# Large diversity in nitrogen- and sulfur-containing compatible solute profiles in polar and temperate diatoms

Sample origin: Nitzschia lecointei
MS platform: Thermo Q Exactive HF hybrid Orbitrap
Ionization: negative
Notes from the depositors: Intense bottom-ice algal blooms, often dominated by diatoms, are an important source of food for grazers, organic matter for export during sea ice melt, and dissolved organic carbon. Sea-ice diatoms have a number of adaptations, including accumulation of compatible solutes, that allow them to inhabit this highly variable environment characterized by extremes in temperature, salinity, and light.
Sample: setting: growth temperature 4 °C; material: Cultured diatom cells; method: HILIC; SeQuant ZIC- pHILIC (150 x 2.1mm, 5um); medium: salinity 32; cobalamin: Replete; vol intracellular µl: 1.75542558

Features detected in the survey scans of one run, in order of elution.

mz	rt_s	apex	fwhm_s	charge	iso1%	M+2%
209.030	839	3.7e5	28	-	-	-
259.023	839	2.2e5	23	-	-	-
336.859	839	1.4e5	9	-	-	-
61.036	840	3.3e5	10	-	-	-
60.957	840	3.3e5	24	-	-	-
103.998	840	1.8e5	16	-	-	-
123.901	840	1.1e5	19	-	-	-
60.869	841	6.1e5	4	-	-	-
226.054	841	3.3e5	39	-	-	-
143.107	841	1.3e5	27	-	-	-
225.089	842	1.2e5	9	-	-	-
115.075	842	1.2e5	13	-	-	-
195.992	842	1.2e5	7	-	-	-
206.163	842	7.6e4	8	-	-	-
95.024	842	4.3e5	9	-	-	-
123.055	842	4.1e5	13	-	-	-
172.062	842	2.5e5	14	-	-	-
177.078	842	2.3e5	11	-	-	-
201.078	842	1.8e5	11	-	-	-
288.988	842	1.6e5	4	-	-	-
185.083	842	1.5e5	10	-	-	-
238.879	843	1.7e5	10	-	-	-
294.993	843	1.4e5	8	-	-	-
147.030	843	1.0e5	7	-	-	-
186.078	844	3.9e5	8	-	-	-
87.008	844	3.1e5	35	-	-	-
230.999	844	2.0e5	14	-	-	-
149.008	844	2.0e5	15	-	-	-
133.013	844	1.7e5	27	-	-	-
210.078	844	1.7e5	11	-	-	-
150.030	844	1.5e5	17	-	-	-
228.089	844	1.3e5	6	-	-	-
230.105	844	1.1e5	9	-	-	-
128.967	845	1.8e5	17	-	-	-
82.029	846	6.9e5	8	-	-	-
105.045	846	6.8e5	9	-	-	-
122.035	846	6.2e5	8	-	-	-
118.040	846	6.0e5	8	-	-	-
130.040	846	5.5e5	10	-	-	-
159.067	846	5.5e5	5	-	-	-
81.045	846	5.1e5	10	-	-	-
86.024	846	4.4e5	10	-	-	-
162.066	846	4.1e5	6	-	-	-
111.055	846	3.6e5	17	-	-	-
116.024	846	3.5e5	5	-	-	-
147.067	846	3.5e5	16	-	-	-
121.040	846	3.3e5	9	-	-	-
99.019	846	3.2e5	5	-	-	-
97.040	846	2.6e5	10	-	-	-
125.035	846	2.6e5	12	-	-	-
190.073	846	2.5e5	17	-	-	-
71.013	846	2.4e5	69	-	-	-
111.019	846	2.3e5	16	-	-	-
249.970	846	1.9e5	81	-	-	-
216.089	846	1.9e5	18	-	-	-
146.035	846	1.8e5	13	-	-	-
139.050	846	1.4e5	5	-	-	-
100.039	846	1.3e5	11	-	-	-
135.067	846	1.1e5	6	-	-	-
94.029	846	1.0e5	7	-	-	-
309.856	846	7.4e4	6	-	-	-
123.055	847	6.6e5	5	-	-	-
212.989	847	6.6e5	14	-	-	-
134.035	847	6.3e5	9	-	-	-
157.051	847	6.3e5	8	-	-	-
171.067	847	6.2e5	14	-	-	-
133.051	847	5.6e5	5	-	-	-
150.066	847	5.3e5	9	-	-	-
175.062	847	5.2e5	11	-	-	-
124.051	847	4.8e5	9	-	-	-
107.024	847	4.8e5	9	-	-	-
110.035	847	4.8e5	12	-	-	-
189.078	847	3.4e5	10	-	-	-
144.056	847	3.1e5	19	-	-	-
187.062	847	2.4e5	32	-	-	-
96.056	847	2.0e5	17	-	-	-
135.055	847	1.9e5	24	-	-	-
113.035	847	1.7e5	8	-	-	-
73.028	847	1.3e5	27	-	-	-
126.988	848	2.6e5	15	-	-	-
61.010	848	1.8e5	8	-	-	-
611.145	849	2.4e5	15	-	-	-
60.979	849	2.4e5	24	-	-	-
227.465	850	1.8e5	11	-	-	-
61.115	851	6.9e5	9	-	-	-
129.018	851	3.7e5	16	-	-	-
215.074	851	2.6e5	43	-	-	-
85.028	851	2.6e5	15	-	-	-
123.055	852	3.7e5	13	-	-	-
554.124	852	3.3e5	15	-	-	-
61.027	852	2.9e5	19	-	-	-
60.957	852	2.5e5	10	-	-	-
157.011	852	1.1e5	8	-	-	-
133.059	852	1.0e5	9	-	-	-
136.051	853	6.1e5	11	-	-	-
61.003	853	3.8e5	23	-	-	-
60.979	853	3.6e5	24	-	-	-
124.051	853	3.3e5	11	-	-	-
108.019	853	3.0e5	6	-	-	-
108.056	853	1.2e5	10	-	-	-
